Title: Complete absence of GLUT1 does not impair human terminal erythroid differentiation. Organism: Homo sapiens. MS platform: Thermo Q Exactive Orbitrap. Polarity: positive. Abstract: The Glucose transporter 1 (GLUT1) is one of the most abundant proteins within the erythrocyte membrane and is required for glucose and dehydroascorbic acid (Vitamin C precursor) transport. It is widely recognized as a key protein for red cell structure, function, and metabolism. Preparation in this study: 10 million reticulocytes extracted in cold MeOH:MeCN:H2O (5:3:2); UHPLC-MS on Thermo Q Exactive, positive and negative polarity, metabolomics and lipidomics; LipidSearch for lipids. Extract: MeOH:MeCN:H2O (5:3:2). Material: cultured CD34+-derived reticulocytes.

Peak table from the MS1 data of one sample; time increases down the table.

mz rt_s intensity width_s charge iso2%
179.093 257 1.6e4 2 - -
100.957 257 2.0e4 9 - -
205.086 258 1.5e4 5 - -
232.980 258 1.9e4 17 - -
210.933 258 1.5e4 15 - -
203.952 258 1.4e4 4 - -
97.992 259 1.4e4 9 - -
143.107 259 1.3e4 3 - -
195.930 259 1.4e4 5 - -
173.956 260 1.6e4 2 - -
109.065 260 1.4e4 4 - -
93.504 260 1.2e4 2 - -
195.912 260 1.6e4 27 - -
198.001 260 1.3e4 11 - -
608.088 261 1.4e4 7 - -
205.086 261 1.2e4 6 - -
97.010 261 2.2e4 19 - -
311.453 261 1.6e4 6 - -
263.865 261 1.3e4 3 - -
112.520 261 1.8e4 3 - -
91.028 261 1.4e4 4 - -
88.504 261 1.2e4 10 - -
67.055 261 1.1e4 4 - -
70.515 262 1.4e4 18 - -
149.953 262 1.6e4 13 - -
131.967 262 1.5e4 17 - -
183.102 262 1.2e4 5 - -
136.076 262 1.2e4 9 - -
79.520 263 1.3e4 24 - -
97.077 264 1.3e4 7 - -
331.915 264 1.1e4 3 - -
116.952 264 9.7e3 4 - -
131.970 265 1.1e4 3 - -
87.506 265 5.6e4 7 - -
144.138 267 1.1e4 4 - -
201.972 268 1.2e4 8 - -
337.439 269 1.1e4 6 - -
211.931 269 1.1e4 16 - -
184.145 269 1.1e4 5 - -
91.009 270 1.4e4 4 - -
113.035 270 9.6e3 8 - -
147.945 270 1.3e4 4 - -
703.213 271 1.0e4 14 - -
429.088 271 9.4e3 3 - -
87.506 271 4.1e4 4 - -
96.045 272 9.6e3 9 - -
241.216 272 1.1e4 8 - -
71.086 272 1.0e4 3 - -
213.159 272 9.7e3 5 - -
146.081 272 8.7e3 6 - -
97.010 273 1.6e4 3 - -
217.066 273 1.1e4 28 - -
83.050 273 1.0e4 5 - -
759.221 273 9.8e3 4 - -
743.194 273 9.2e3 4 - -
86.097 273 9.1e3 13 - -
87.506 274 4.0e4 11 - -
116.952 274 1.0e4 7 - -
101.012 274 1.3e4 8 - -
141.127 274 1.3e4 4 - -
129.959 274 1.1e4 10 - -
133.101 274 1.1e4 13 - -
151.148 274 1.0e4 13 - -
508.188 275 9.0e3 4 - -
166.943 276 9.8e3 5 - -
117.091 276 9.1e3 7 - -
97.010 276 1.8e4 5 - -
303.883 276 8.0e3 4 - -
269.284 277 1.2e4 10 - -
112.007 277 1.1e4 15 - -
521.136 277 9.6e3 4 - -
163.075 277 9.4e3 4 - -
101.024 277 8.4e3 3 - -
210.933 277 8.4e3 5 - -
122.060 277 8.2e3 12 - -
221.154 277 1.1e4 25 - -
280.162 278 9.8e3 5 - -
137.060 278 9.1e3 16 - -
101.012 278 1.0e4 10 - -
119.975 278 7.8e3 3 - -
74.069 279 8.4e3 11 - -
238.107 279 1.2e4 4 - -
78.501 280 1.4e4 4 - -
450.018 280 9.8e3 6 - -
195.123 280 8.3e3 6 - -
139.050 280 9.6e3 11 - -
79.055 280 8.8e3 12 - -
140.985 281 8.6e3 12 - -
611.185 281 7.8e3 5 - -
182.118 282 7.9e3 4 - -
115.964 282 1.6e5 8 - -
90.009 282 3.1e4 6 - -
85.085 282 1.0e4 7 - -
213.185 283 9.5e3 8 - -
91.057 283 7.4e3 6 - -
72.069 283 2.9e4 16 - -
128.107 283 9.2e3 13 - -
100.040 284 1.7e5 16 - -
117.066 284 3.7e4 17 - -
112.064 284 1.2e4 13 - -
